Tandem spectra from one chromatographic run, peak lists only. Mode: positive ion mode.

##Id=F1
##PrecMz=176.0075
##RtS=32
{146.0039, 193}
{137.0021, 84}
{126.0089, 54}
{125.0035, 42}
{120.9632, 43}
{116.1139, 39}
{116.0035, 343}
{109.9813, 35}
{105.0130, 47}
{104.0132, 749}
{97.9931, 150}
{97.0046, 75}
{96.0021, 75}
{95.9757, 39}
{95.0559, 20}
{95.0078, 999}
{94.9732, 32}
{92.1282, 52}
{87.9249, 67}
{86.9920, 123}
{86.9715, 24}
{86.0020, 571}
{76.9983, 50}

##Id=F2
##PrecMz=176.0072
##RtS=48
{137.0010, 26}
{125.0033, 27}
{118.9461, 24}
{117.9981, 31}
{116.0042, 269}
{113.0173, 28}
{106.9984, 29}
{104.0136, 362}
{98.9848, 48}
{97.9954, 84}
{96.9997, 33}
{96.0095, 32}
{95.0083, 999}
{87.0008, 45}
{86.0015, 390}
{77.0167, 46}
{70.9647, 26}

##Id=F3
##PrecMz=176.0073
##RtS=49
{155.9412, 40}
{152.9844, 39}
{146.0063, 250}
{137.0010, 54}
{134.9785, 46}
{126.0069, 53}
{125.0127, 51}
{116.9929, 49}
{116.0026, 337}
{107.0009, 185}
{104.0139, 347}
{102.0152, 26}
{99.0024, 36}
{96.0001, 138}
{95.1103, 32}
{95.0069, 999}
{94.9836, 78}
{94.9307, 26}
{87.9985, 62}
{87.0892, 36}
{86.0016, 353}
{76.9982, 181}

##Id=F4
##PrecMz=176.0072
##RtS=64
{146.0069, 85}
{125.0107, 166}
{119.9981, 32}
{116.0042, 180}
{108.0044, 48}
{106.9987, 33}
{104.0149, 332}
{97.0019, 47}
{96.0000, 91}
{95.0087, 999}
{86.9871, 45}
{86.0037, 359}
{82.9987, 29}
{77.9892, 45}
{76.9964, 330}

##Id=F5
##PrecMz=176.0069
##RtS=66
{146.0033, 25}
{125.0112, 51}
{120.9633, 28}
{116.0047, 306}
{104.0134, 473}
{102.9513, 53}
{95.9989, 142}
{95.0083, 999}
{86.9909, 87}
{86.0032, 572}
{85.9306, 31}
{79.0197, 42}
{78.0008, 76}
{77.9863, 54}
{76.9958, 127}
{75.0826, 52}

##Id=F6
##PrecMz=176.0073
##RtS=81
{146.0078, 203}
{137.0010, 52}
{125.0091, 186}
{118.9918, 96}
{117.1161, 44}
{117.0038, 99}
{116.1125, 60}
{116.0033, 173}
{109.9867, 32}
{107.0009, 131}
{104.0137, 172}
{103.9551, 75}
{97.9772, 48}
{95.9995, 110}
{95.0091, 999}
{91.1264, 27}
{88.0963, 30}
{86.9952, 292}
{86.9237, 57}
{86.0023, 508}
{77.9865, 85}
{76.9970, 53}
{74.9694, 29}

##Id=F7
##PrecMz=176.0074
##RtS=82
{146.0077, 124}
{125.0087, 111}
{116.0046, 420}
{108.0506, 35}
{106.9975, 34}
{104.0142, 257}
{100.9701, 21}
{99.9866, 39}
{98.9466, 42}
{97.9964, 146}
{96.0055, 214}
{95.0086, 999}
{87.9962, 92}
{87.0068, 52}
{86.9895, 165}
{86.0033, 475}
{77.9879, 125}
{76.9966, 95}

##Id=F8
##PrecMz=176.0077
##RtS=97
{146.0074, 87}
{134.9451, 63}
{125.0094, 59}
{117.0023, 92}
{116.0079, 342}
{115.9850, 24}
{109.0141, 33}
{107.0011, 90}
{104.0125, 220}
{97.0608, 33}
{95.0092, 999}
{87.9989, 66}
{86.9944, 131}
{86.0016, 289}
{76.9963, 28}

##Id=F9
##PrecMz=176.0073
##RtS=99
{149.0516, 32}
{146.0080, 40}
{136.9999, 30}
{126.0071, 35}
{124.9970, 81}
{120.9634, 27}
{117.9983, 59}
{116.0043, 80}
{109.9884, 42}
{108.1210, 24}
{107.9899, 38}
{107.0003, 74}
{104.0137, 201}
{95.9980, 66}
{95.0088, 999}
{87.9990, 41}
{86.9947, 26}
{86.0034, 83}
{78.0606, 39}
{76.9987, 61}

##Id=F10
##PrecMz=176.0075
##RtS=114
{146.0037, 44}
{134.9791, 22}
{118.9699, 47}
{116.0053, 413}
{107.0004, 184}
{105.0014, 52}
{104.0126, 557}
{97.9953, 45}
{96.0112, 147}
{95.9903, 37}
{95.0080, 999}
{94.9880, 59}
{89.9908, 30}
{86.9938, 220}
{86.0021, 562}
{77.9838, 38}
{76.9971, 86}
{76.9760, 42}

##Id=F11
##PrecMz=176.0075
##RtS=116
{146.0041, 110}
{137.0015, 39}
{136.9569, 35}
{125.0097, 133}
{120.9652, 31}
{117.9971, 39}
{116.9814, 53}
{116.0046, 329}
{108.0111, 38}
{107.9877, 62}
{106.9985, 78}
{104.0143, 262}
{103.0053, 32}
{102.9495, 60}
{97.9937, 35}
{96.0004, 71}
{95.0091, 999}
{87.9899, 33}
{86.9934, 122}
{86.0029, 748}
{78.9869, 34}
{77.9876, 57}
{76.9988, 109}
{72.9894, 34}

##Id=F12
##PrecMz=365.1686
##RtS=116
{365.1733, 107}
{233.0209, 28}
{218.0988, 101}
{217.0962, 731}
{215.0818, 72}
{199.0752, 38}
{189.1574, 21}
{173.1067, 57}
{172.0964, 199}
{171.0922, 999}
{159.0312, 21}
{154.0589, 24}
{144.0813, 137}
{143.0716, 31}
{132.0448, 30}
{130.0649, 81}
{129.0525, 24}
{118.0627, 36}

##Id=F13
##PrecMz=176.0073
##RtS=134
{146.0067, 44}
{137.9275, 22}
{136.9524, 38}
{129.0072, 54}
{125.0107, 71}
{116.0055, 249}
{109.9701, 32}
{108.9936, 24}
{108.0101, 26}
{105.0192, 46}
{104.0144, 260}
{103.9930, 30}
{99.0046, 23}
{97.9952, 30}
{97.0026, 29}
{96.0006, 221}
{95.0875, 51}
{95.0081, 999}
{88.0000, 115}
{86.9936, 162}
{86.9781, 84}
{86.0045, 336}
{85.8707, 23}
{78.9201, 31}
{77.9801, 37}
{76.9986, 33}

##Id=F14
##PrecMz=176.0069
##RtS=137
{146.0076, 196}
{137.0042, 55}
{125.0079, 23}
{117.0014, 33}
{116.0053, 175}
{109.9880, 59}
{109.0251, 34}
{106.9968, 55}
{105.0180, 51}
{104.0138, 336}
{102.9502, 48}
{100.9828, 24}
{98.9866, 40}
{98.0060, 28}
{96.0055, 73}
{95.9814, 35}
{95.0081, 999}
{87.9987, 29}
{86.9892, 100}
{86.0009, 220}
{76.9980, 74}
{72.9781, 41}
{69.9890, 42}

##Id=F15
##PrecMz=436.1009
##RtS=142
{429.0721, 63}
{417.1662, 66}
{393.0476, 506}
{393.0025, 67}
{375.0423, 999}
{375.0017, 160}
{357.0278, 327}
{352.0363, 60}
{345.9946, 91}
{339.0135, 114}
{333.0732, 72}
{324.0626, 57}
{321.1466, 65}
{301.9486, 110}
{301.0712, 368}
{291.0299, 57}
{245.0379, 123}
{238.1861, 147}
{237.1879, 97}
{219.1733, 88}
{219.0154, 99}
{206.0774, 60}
{199.0315, 64}
{197.0276, 66}
{168.9453, 59}
{167.0101, 57}
{165.0060, 68}
{155.0008, 72}
{147.1151, 99}
{137.0945, 82}
{131.0011, 95}
{121.0991, 61}
{119.0867, 69}
{112.0756, 55}
{109.1001, 124}
{98.9742, 94}

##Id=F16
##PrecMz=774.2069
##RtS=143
{774.2158, 314}
{648.1407, 141}
{647.1260, 485}
{629.1110, 90}
{625.6839, 78}
{624.1859, 190}
{575.1052, 87}
{547.1235, 96}
{519.0880, 104}
{477.1665, 118}
{468.0905, 81}
{417.0547, 160}
{406.1037, 195}
{401.1227, 98}
{397.1038, 193}
{393.0430, 583}
{392.1280, 87}
{382.1656, 78}
{376.0349, 156}
{375.0363, 857}
{357.0157, 76}
{339.0198, 95}
{324.0664, 124}
{307.0618, 109}
{302.0725, 161}
{301.0700, 999}
{292.0464, 89}
{291.0434, 175}
{270.9937, 73}
{227.0272, 75}
{219.0192, 134}
{209.0390, 95}
{185.0097, 87}
{129.0535, 196}
{116.9888, 85}
{85.0250, 232}

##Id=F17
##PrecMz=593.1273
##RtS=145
{354.0695, 137}
{353.0657, 999}
{338.0421, 38}
{192.0436, 23}
{179.0332, 139}
{146.0354, 24}

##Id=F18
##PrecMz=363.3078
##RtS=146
{309.2723, 97}
{292.1966, 90}
{291.2643, 289}
{273.2558, 244}
{247.2396, 79}
{223.2102, 168}
{218.7889, 86}
{217.1948, 106}
{205.1896, 98}
{202.0543, 90}
{171.9802, 105}
{165.1599, 97}
{163.1468, 107}
{153.1488, 98}
{152.9789, 117}
{149.1335, 225}
{144.1393, 118}
{138.0591, 125}
{137.0569, 80}
{134.9807, 95}
{133.1025, 77}
{125.1307, 95}
{123.1048, 105}
{121.0991, 259}
{110.0988, 110}
{109.1012, 259}
{108.0893, 77}
{99.0816, 216}
{97.1001, 88}
{96.0870, 77}
{95.0841, 430}
{93.0714, 97}
{92.0572, 78}
{81.0695, 999}
{79.0558, 174}
{79.0209, 142}

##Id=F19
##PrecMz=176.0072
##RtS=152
{146.0116, 40}
{137.9989, 45}
{116.0033, 145}
{109.0210, 33}
{107.9941, 32}
{107.0003, 77}
{104.0133, 309}
{97.9950, 48}
{97.0005, 43}
{96.0015, 115}
{95.0085, 999}
{86.0956, 29}
{86.0039, 480}
{77.9869, 78}
{76.9946, 101}

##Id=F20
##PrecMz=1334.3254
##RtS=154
{678.1348, 22}
{660.1639, 43}
{659.1621, 175}
{641.1547, 29}
{623.1411, 32}
{355.0725, 28}
{354.0692, 175}
{353.0650, 999}
{271.0841, 20}
{163.0626, 26}
{145.0491, 41}
{127.0385, 93}
{109.0273, 23}

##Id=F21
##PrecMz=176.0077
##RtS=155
{146.0063, 58}
{116.0042, 220}
{107.0019, 20}
{104.0143, 251}
{103.9963, 34}
{98.0066, 23}
{97.0043, 28}
{95.9982, 70}
{95.0084, 999}
{86.9926, 87}
{86.0027, 286}
{85.8668, 31}
{77.9861, 31}
{76.9976, 123}

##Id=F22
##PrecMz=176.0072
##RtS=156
{155.0087, 42}
{146.0060, 201}
{137.0054, 47}
{125.0089, 86}
{119.9196, 24}
{116.0052, 388}
{108.9917, 20}
{107.0783, 43}
{104.0141, 253}
{99.9886, 41}
{95.9990, 66}
{95.9800, 35}
{95.0085, 999}
{89.9634, 30}
{87.9962, 40}
{86.9911, 140}
{86.0028, 344}
{77.9884, 47}
{76.9964, 31}
{69.9880, 35}

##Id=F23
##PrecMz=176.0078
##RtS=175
{146.0076, 391}
{125.0073, 84}
{122.9220, 66}
{116.9937, 52}
{116.8983, 41}
{116.0041, 788}
{108.0063, 64}
{107.9869, 106}
{104.0137, 503}
{96.0024, 69}
{95.0091, 999}
{89.9787, 128}
{86.0008, 949}
{77.9886, 93}
{76.9981, 200}
{72.9911, 94}

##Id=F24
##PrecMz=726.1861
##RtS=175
{726.1893, 89}
{707.2209, 71}
{643.1011, 64}
{558.6747, 96}
{543.0464, 57}
{532.2635, 62}
{516.1035, 104}
{503.0271, 83}
{499.0838, 69}
{433.1161, 58}
{433.0477, 108}
{430.0593, 83}
{415.1268, 150}
{407.0627, 139}
{403.2182, 102}
{400.4485, 93}
{392.0505, 102}
{371.0575, 195}
{357.0961, 76}
{331.1817, 65}
{316.0891, 174}
{315.0889, 999}
{303.0682, 110}
{300.0623, 534}
{298.7574, 51}
{245.0350, 325}
{240.9836, 77}
{217.1059, 94}
{205.0354, 76}
{201.0190, 110}
{111.0399, 61}

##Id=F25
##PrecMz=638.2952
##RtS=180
{558.1381, 35}
{512.0949, 26}
{498.1552, 26}
{481.2452, 33}
{439.1142, 30}
{356.8123, 46}
{343.1346, 39}
{339.0294, 50}
{318.1649, 44}
{317.1587, 999}
{299.1421, 77}
{288.1235, 34}
{287.1105, 246}
{282.1443, 23}
{281.1386, 236}
{269.1018, 148}
{245.0862, 30}
{211.0951, 145}
{205.1971, 66}
{197.0754, 169}
{182.0912, 53}
{181.0870, 301}
{168.0739, 31}
{167.0725, 143}
{165.0210, 22}
{127.0386, 448}
{110.0313, 37}
{109.0290, 221}
{103.0788, 46}
{97.0279, 726}
{97.0058, 73}
{85.0632, 106}
{83.0460, 274}
{81.0313, 103}

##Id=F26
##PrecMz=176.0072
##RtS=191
{147.0081, 22}
{146.0102, 66}
{137.0027, 50}
{125.0101, 40}
{117.0218, 26}
{117.0037, 21}
{116.0055, 253}
{109.9804, 21}
{106.9975, 34}
{105.0150, 35}
{104.0143, 320}
{97.9938, 23}
{95.9990, 62}
{95.0090, 999}
{89.9786, 22}
{86.9925, 94}
{86.0024, 384}
{77.9860, 35}
{76.9964, 202}
{73.9325, 29}
{71.9063, 26}

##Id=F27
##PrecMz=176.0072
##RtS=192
{147.0152, 38}
{146.0067, 74}
{137.0022, 25}
{125.0082, 81}
{119.0555, 22}
{118.0015, 53}
{116.9951, 22}
{116.0058, 157}
{109.9893, 39}
{104.0142, 224}
{100.9827, 35}
{97.9963, 29}
{96.0075, 86}
{95.0086, 999}
{94.9848, 37}
{86.9962, 83}
{86.1164, 27}
{86.0969, 31}
{86.0036, 469}
{85.9812, 42}
{77.9868, 55}
{76.9956, 127}
{72.9877, 32}

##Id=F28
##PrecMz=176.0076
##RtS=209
{156.9829, 54}
{146.0087, 197}
{137.0010, 53}
{125.9864, 44}
{125.0100, 234}
{117.9988, 56}
{116.0067, 301}
{109.9843, 59}
{107.0003, 122}
{104.0140, 247}
{102.9519, 63}
{100.9642, 57}
{95.9635, 35}
{95.0402, 58}
{95.0081, 999}
{87.9998, 48}
{86.9911, 189}
{86.0020, 543}
{85.9709, 57}
{78.9915, 48}
{76.9968, 102}

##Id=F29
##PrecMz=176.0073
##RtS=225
{146.0083, 28}
{136.9985, 66}
{125.0117, 162}
{116.0053, 362}
{110.9497, 28}
{106.9947, 54}
{104.0154, 593}
{102.9471, 33}
{100.9330, 60}
{97.9930, 22}
{97.0058, 37}
{96.0052, 95}
{95.0084, 999}
{86.9914, 163}
{86.0036, 438}
{76.9984, 255}
{72.9916, 50}

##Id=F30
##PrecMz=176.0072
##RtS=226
{147.0053, 45}
{146.0058, 43}
{130.0163, 71}
{118.9756, 66}
{117.9991, 56}
{116.0060, 222}
{106.9997, 62}
{104.0147, 259}
{98.0698, 39}
{95.9975, 139}
{95.0085, 999}
{94.9755, 66}
{94.9306, 40}
{86.9946, 137}
{86.0026, 513}
{78.0136, 67}
{77.9887, 67}
{76.9968, 65}
{72.9871, 43}

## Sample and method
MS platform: Maxis II HD Bruker q-TOF
Preparation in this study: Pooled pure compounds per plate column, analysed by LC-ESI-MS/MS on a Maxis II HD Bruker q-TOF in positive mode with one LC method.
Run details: run type: standard
Title: NIH NGC Natural Products 2406 Standards analyzed by untargeted LC-MS/MS in positive ionization mode - part 1
Tags: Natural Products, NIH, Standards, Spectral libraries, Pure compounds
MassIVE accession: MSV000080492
